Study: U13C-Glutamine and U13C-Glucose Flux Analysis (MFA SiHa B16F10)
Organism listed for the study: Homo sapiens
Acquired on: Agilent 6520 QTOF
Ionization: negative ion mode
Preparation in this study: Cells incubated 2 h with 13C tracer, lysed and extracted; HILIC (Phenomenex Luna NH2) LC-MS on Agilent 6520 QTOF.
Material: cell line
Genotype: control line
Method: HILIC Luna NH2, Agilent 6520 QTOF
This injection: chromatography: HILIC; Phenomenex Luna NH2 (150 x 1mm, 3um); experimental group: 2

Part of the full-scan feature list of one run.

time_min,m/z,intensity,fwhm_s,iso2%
13.78,155.946,1.1e3,12,-
13.80,260.017,1.0e3,14,-
13.82,138.944,3.0e3,34,-
13.82,406.157,1.2e3,30,-
13.82,333.067,1.1e3,11,-
13.83,718.761,1.4e3,39,-
13.85,227.101,3.3e3,26,-
13.85,285.095,1.3e3,6,-
13.85,930.688,1.2e3,31,-
13.85,173.039,1.1e3,7,-
13.87,546.824,2.2e3,37,-
13.87,267.094,1.8e3,25,-
13.87,268.924,1.6e3,30,-
13.87,562.800,1.4e3,30,-
13.87,285.098,1.4e3,17,-
13.90,162.960,3.0e3,30,-
13.90,568.957,2.6e3,30,-
13.90,352.861,1.4e3,34,-
13.90,672.132,1.4e3,12,-
13.92,612.797,3.3e3,38,-
13.92,246.899,1.5e3,35,-
13.92,176.929,1.4e3,42,-
13.92,295.906,1.2e3,34,-
13.93,194.939,3.4e3,86,-
13.93,550.086,2.6e3,15,-
13.93,824.724,2.3e3,36,-
13.93,667.119,2.2e3,24,-
13.93,357.167,1.3e3,20,-
13.93,512.830,1.2e3,28,-
13.95,98.952,2.8e3,57,-
13.95,608.950,1.5e3,35,-
13.95,286.895,1.0e3,12,-
13.97,567.053,3.3e3,23,-
13.97,572.070,1.9e3,23,-
13.97,350.871,1.7e3,16,-
13.97,662.103,1.2e3,23,-
13.97,416.893,1.1e3,7,-
13.97,150.934,1.1e3,52,-
13.98,502.983,3.2e3,24,-
13.98,124.963,2.6e3,29,-
13.98,540.055,2.2e3,18,-
13.98,174.058,1.6e3,23,-
13.98,540.821,1.6e3,41,-
13.98,562.035,1.4e3,21,-
13.98,689.100,1.3e3,22,-
13.98,180.949,1.3e3,8,-
13.98,433.292,1.2e3,39,-
13.98,313.185,1.2e3,17,-
13.98,331.266,1.2e3,33,-
13.98,178.982,1.1e3,12,-
13.98,729.086,1.1e3,10,-
14.00,243.043,2.2e3,10,-
14.00,221.059,1.9e3,13,-
14.00,233.048,1.7e3,41,-
14.00,285.048,1.4e3,27,-
14.00,333.062,1.3e3,10,-
14.00,244.908,1.3e3,21,-
14.02,462.991,3.5e3,27,-
14.02,134.973,2.7e3,63,-
14.02,357.172,1.3e3,8,-
14.02,216.922,1.2e3,39,-
14.02,134.044,1.2e3,22,-
14.03,251.062,2.4e3,26,-
14.03,672.138,1.3e3,25,-
14.05,322.887,1.2e3,28,-
14.05,313.188,1.2e3,21,-
14.07,251.067,2.5e3,5,-
14.07,263.073,2.1e3,12,-
14.07,271.101,1.8e3,5,-
14.07,368.883,1.5e3,36,-
14.07,263.015,1.3e3,11,-
14.07,192.074,1.2e3,4,-
14.07,202.055,1.1e3,22,-
14.08,173.957,1.9e3,108,-
14.08,174.063,1.8e3,6,-
14.10,232.930,3.0e3,7,-
14.10,98.957,2.9e3,6,-
14.10,146.105,2.2e3,5,-
14.10,265.154,1.8e3,6,-
14.10,158.955,1.4e3,5,-
14.12,94.987,1.6e3,11,-
14.12,244.912,1.3e3,6,-
14.12,512.837,1.1e3,14,-
14.13,124.968,2.9e3,6,-
14.13,138.949,2.9e3,8,-
14.13,285.053,1.5e3,4,-
14.13,176.936,1.5e3,11,-
14.13,202.061,1.1e3,7,-
14.15,181.017,3.1e3,8,-
14.15,253.030,1.2e3,11,-
14.15,275.113,1.2e3,9,-
14.15,268.930,1.2e3,10,-
14.17,173.964,2.0e3,10,-
14.17,221.068,1.5e3,5,-
14.17,456.845,1.3e3,5,-
14.17,216.931,1.1e3,7,-
14.18,98.961,3.4e3,4,-
14.18,502.990,2.5e3,5,-
14.18,134.981,2.5e3,4,-
14.18,227.110,2.4e3,5,-
14.18,310.931,1.8e3,18,-
14.18,243.053,1.3e3,4,-
14.18,150.940,1.1e3,10,-
14.18,168.036,1.0e3,5,-
14.20,124.973,2.7e3,4,-
14.20,142.029,1.7e3,5,-
14.20,174.069,1.7e3,5,-
14.20,416.270,1.3e3,43,-
14.20,140.948,1.1e3,10,-
14.20,283.274,1.0e3,7,-
14.22,194.948,3.4e3,8,-
14.22,291.068,3.0e3,4,-
14.22,136.945,2.9e3,8,-
14.22,462.999,2.7e3,5,-
14.22,263.078,2.1e3,15,-
14.22,255.241,1.5e3,10,-
14.22,352.871,1.4e3,5,-
14.22,192.078,1.3e3,5,-
14.22,433.302,1.1e3,5,-
14.23,286.906,1.3e3,7,-
14.25,328.894,1.0e3,7,-
14.27,164.966,3.5e3,25,-
14.27,405.157,3.2e3,87,-
14.27,357.027,2.9e3,18,-
14.27,291.058,2.9e3,7,-
14.27,162.960,2.8e3,22,-
14.27,251.063,2.2e3,19,-
14.27,568.953,1.5e3,14,-
14.27,131.082,1.3e3,16,-
14.27,276.941,1.2e3,22,-
14.27,243.044,1.0e3,9,-
14.28,146.101,1.7e3,39,-
14.28,142.020,1.6e3,8,-
14.28,368.882,1.3e3,17,-
14.28,352.861,1.1e3,21,-
14.30,350.869,1.6e3,21,-
14.30,176.929,1.6e3,31,-
14.30,283.264,1.5e3,42,-
14.30,691.974,1.4e3,5,-
14.30,275.107,1.3e3,13,-
14.30,289.062,1.3e3,11,-
14.30,1030.016,1.2e3,4,-
14.32,270.933,3.5e3,18,-
14.32,185.090,3.4e3,23,-
14.32,134.973,2.8e3,183,-
14.32,434.854,1.8e3,13,-
14.32,216.922,1.3e3,26,-
14.32,416.839,1.3e3,9,-
14.33,254.960,2.3e3,77,-
14.33,255.233,1.7e3,20,-
14.35,291.054,2.4e3,16,-
14.35,255.027,1.1e3,10,-
14.37,180.950,1.2e3,15,-
14.37,456.835,1.1e3,16,-
14.38,98.952,3.3e3,137,-
14.38,246.898,1.4e3,4,-
14.40,265.148,2.4e3,10,-
14.40,271.097,1.3e3,14,-
14.40,376.905,1.2e3,16,-
14.43,124.964,2.8e3,32,-
14.43,244.907,1.2e3,29,-
14.45,94.981,1.6e3,48,-
14.45,208.068,1.2e3,7,-
14.47,235.180,1.1e3,26,-
14.48,180.945,1.0e3,10,-
14.50,265.146,2.4e3,20,-
14.52,155.947,1.6e3,33,-
14.52,473.288,1.1e3,23,-
14.53,291.097,1.2e3,7,-
14.53,158.950,1.0e3,14,-
14.53,140.939,1.0e3,35,-
14.55,441.129,1.2e3,11,-
14.57,289.066,1.1e3,25,-
14.58,270.932,1.8e3,12,-
14.58,271.099,1.6e3,33,-
14.60,221.053,1.2e3,36,-
14.62,285.048,1.2e3,36,-
14.63,247.046,1.7e3,31,-
14.67,375.975,1.7e3,24,-
14.67,441.951,1.2e3,18,-
14.68,297.105,2.0e3,18,-
14.70,286.043,1.8e3,12,-
14.70,277.127,1.7e3,26,-
14.70,331.180,1.6e3,12,-
14.70,177.035,1.4e3,10,-
14.70,390.250,1.1e3,25,-
14.72,118.953,2.6e3,26,-
14.72,178.974,2.5e3,20,-
14.72,152.012,2.5e3,19,-
14.72,154.062,2.0e3,26,-
14.72,204.981,1.3e3,14,-
14.72,262.934,1.1e3,32,-
14.73,310.005,2.1e3,24,-
14.73,319.079,1.4e3,7,-
14.73,473.283,1.2e3,18,-
14.73,240.956,1.2e3,14,-
14.73,331.267,1.1e3,46,-
14.73,240.893,1.0e3,24,-
14.75,483.094,3.5e3,18,-
14.75,449.108,2.5e3,18,-
14.75,174.059,2.3e3,87,-
14.75,350.005,1.8e3,23,-
14.75,328.164,1.7e3,21,-
14.75,164.969,1.7e3,7,-
14.75,242.945,1.6e3,24,-
14.75,295.990,1.6e3,29,-
14.75,471.087,1.5e3,18,-
14.75,447.126,1.2e3,13,-
14.75,382.032,1.2e3,21,-
14.77,196.929,2.1e3,29,-
14.77,357.170,2.1e3,22,-
14.77,256.898,1.9e3,25,-
14.77,288.922,1.4e3,16,-
14.77,527.067,1.4e3,13,-
14.77,261.127,1.2e3,79,-
14.77,561.071,1.2e3,18,-
14.78,123.993,2.8e3,24,-
14.78,280.037,1.9e3,18,-
14.78,521.080,1.5e3,16,-
14.78,399.986,1.3e3,27,-
14.78,235.180,1.1e3,19,-
14.78,455.964,1.1e3,27,-
14.78,358.110,1.0e3,10,-
14.80,167.035,3.4e3,22,-
14.80,95.963,3.1e3,22,-
14.80,218.911,2.7e3,24,-
14.80,322.011,2.1e3,23,-
14.80,461.112,1.9e3,19,-
14.80,200.900,1.7e3,29,-
14.80,118.050,1.3e3,17,-
14.80,449.289,1.2e3,50,-
14.80,599.034,1.1e3,19,-
14.80,384.012,1.1e3,25,-
14.82,289.061,1.1e3,7,-
14.83,169.046,1.6e3,20,-
14.83,236.921,1.4e3,28,-
14.85,416.268,1.9e3,102,-
14.85,356.025,1.8e3,27,-
14.85,286.046,1.5e3,6,-
14.85,177.039,1.4e3,12,-
14.85,214.939,1.3e3,19,-
14.85,208.071,1.2e3,73,-
14.85,461.288,1.2e3,53,-
14.87,164.972,1.9e3,5,-
14.90,475.301,1.2e3,101,-
14.90,152.932,1.1e3,91,-
14.90,279.049,1.0e3,21,-
14.92,275.116,2.2e3,6,-
14.95,258.911,1.4e3,18,-
14.95,459.303,1.1e3,45,-
14.97,164.967,1.5e3,13,-
14.98,146.031,1.1e3,42,-
15.00,283.266,1.1e3,5,-
15.00,306.071,1.1e3,14,-
15.02,258.917,1.4e3,16,-
15.02,289.061,1.2e3,8,-
15.02,232.064,1.2e3,35,-
15.05,441.135,1.3e3,92,-
15.07,116.072,1.0e3,13,-
15.12,260.998,1.6e3,17,-
15.17,442.113,3.4e3,21,18
15.17,334.896,1.3e3,51,-
15.17,211.078,1.1e3,22,-
15.18,283.265,1.3e3,9,-
15.18,193.055,1.1e3,25,-
15.20,376.033,3.0e3,21,-
15.20,239.015,1.7e3,20,-
15.20,285.045,1.2e3,40,-
15.20,291.099,1.2e3,14,-
15.22,377.032,1.4e3,22,-
15.22,536.115,1.1e3,22,-
15.23,177.037,1.8e3,50,-
15.23,255.233,1.6e3,52,-
15.23,336.900,1.0e3,15,-
15.25,331.073,2.6e3,6,-
15.25,247.050,1.7e3,31,-
15.25,480.993,1.7e3,21,-
15.27,415.024,2.6e3,17,-
15.27,391.004,1.2e3,10,-
15.27,255.022,1.2e3,10,-
15.28,263.006,1.2e3,7,-
15.30,283.263,1.3e3,47,-
15.30,449.292,1.1e3,8,-
15.32,332.072,3.2e3,25,-
15.32,333.079,2.1e3,17,-
15.33,372.021,2.4e3,22,-
15.35,272.089,2.7e3,20,-
15.35,274.088,1.3e3,19,-
15.35,312.090,1.3e3,19,-
15.37,258.921,1.4e3,56,-
15.37,432.262,1.3e3,86,-
15.38,143.045,1.4e3,17,-
15.38,276.101,1.0e3,15,-
15.40,641.210,1.2e3,18,-
15.40,235.180,1.1e3,24,-
15.42,352.046,2.8e3,19,-
15.42,315.180,1.0e3,22,-
15.43,233.047,2.3e3,92,-
15.43,216.921,1.4e3,55,-
15.43,374.027,1.3e3,25,-
15.43,162.960,1.2e3,32,-
15.47,275.106,2.3e3,58,-
15.47,154.027,1.7e3,18,-
15.47,198.963,1.4e3,27,-
15.47,193.056,1.1e3,12,-
15.47,255.025,1.1e3,13,-
15.47,244.055,1.0e3,16,-
15.48,1001.920,3.5e3,5,-
15.48,880.024,2.9e3,5,-
15.48,691.977,2.5e3,4,-
15.48,1030.018,1.8e3,8,-
15.48,997.014,1.1e3,5,-
15.48,336.903,1.1e3,10,-
15.50,271.098,1.3e3,23,-
15.52,275.102,1.8e3,8,-
15.53,235.184,1.1e3,8,-
15.55,548.147,2.0e3,19,-
15.55,253.020,1.7e3,62,-
15.55,198.910,1.1e3,27,-
15.55,152.934,1.0e3,7,-
15.57,232.061,1.0e3,27,-
15.60,267.090,2.2e3,8,-
15.60,691.975,1.9e3,7,-
15.60,285.047,1.2e3,13,-
15.60,325.162,1.0e3,12,-
15.62,345.081,1.2e3,25,-
15.62,473.281,1.1e3,20,-
15.63,196.995,1.3e3,55,-
15.65,234.923,1.4e3,73,-
15.65,310.895,1.3e3,73,-
15.67,155.947,2.4e3,56,-
15.67,202.057,1.2e3,10,-
15.68,228.126,2.5e3,18,-
15.68,292.892,2.3e3,37,-
15.68,352.075,1.2e3,7,-
15.70,285.101,2.0e3,18,-
15.70,245.115,1.6e3,15,-
15.70,461.038,1.4e3,20,-
15.70,164.965,1.3e3,28,-
15.70,137.071,1.2e3,18,-
15.72,374.086,3.5e3,13,-
15.72,395.065,3.4e3,19,-
15.72,377.055,2.4e3,19,-
15.72,375.079,1.4e3,14,-
15.73,239.060,2.4e3,16,-
15.73,507.054,2.3e3,15,24
15.73,233.924,1.7e3,60,-
15.73,707.181,1.5e3,11,-
15.73,417.051,1.5e3,20,-
15.73,685.197,1.2e3,9,-
15.75,357.089,2.1e3,9,-
15.75,405.157,2.1e3,25,-
15.75,389.075,1.3e3,16,-
15.75,667.190,1.2e3,14,-
15.77,409.049,1.7e3,17,-
15.77,157.122,1.6e3,60,-
15.77,331.081,1.3e3,19,-
15.78,311.088,3.4e3,14,-
15.78,157.077,3.1e3,20,-
15.78,371.048,1.4e3,18,-
15.78,242.081,1.2e3,28,-
15.78,283.119,1.2e3,11,-
15.80,267.119,1.4e3,8,-
15.82,254.959,1.8e3,47,-
15.83,208.072,1.2e3,39,-
15.83,146.031,1.1e3,31,-
15.83,203.069,1.0e3,18,-
15.85,188.057,3.4e3,15,-
15.85,193.060,1.1e3,19,-
15.85,261.125,1.1e3,16,-
15.87,189.062,1.7e3,11,-
15.87,473.289,1.4e3,11,-
15.88,190.062,2.0e3,17,-
15.88,187.097,1.9e3,17,-
15.88,271.095,1.3e3,7,-
15.88,286.911,1.1e3,38,-
15.90,159.066,1.6e3,18,-
15.90,164.969,1.3e3,13,-
15.92,309.102,3.4e3,5,-
15.93,132.057,3.4e3,16,-
15.93,233.049,2.2e3,19,-
15.93,192.068,1.9e3,44,-
15.95,233.053,1.9e3,7,-
15.95,180.062,1.9e3,17,-
15.95,272.003,1.2e3,17,-
15.95,167.069,1.1e3,7,-
15.97,96.971,1.8e3,20,-
15.97,131.050,1.8e3,9,-
15.97,150.934,1.6e3,104,-
15.97,285.100,1.5e3,18,-
15.97,253.996,1.1e3,10,-
15.97,550.087,1.0e3,20,-
15.98,198.962,1.4e3,35,-
15.98,349.981,1.1e3,11,-
15.98,112.041,1.1e3,29,-
16.00,165.059,3.2e3,16,-
16.00,115.050,2.7e3,29,-
16.00,173.079,1.6e3,21,-
16.00,327.998,1.4e3,13,-
16.00,134.063,1.4e3,15,-
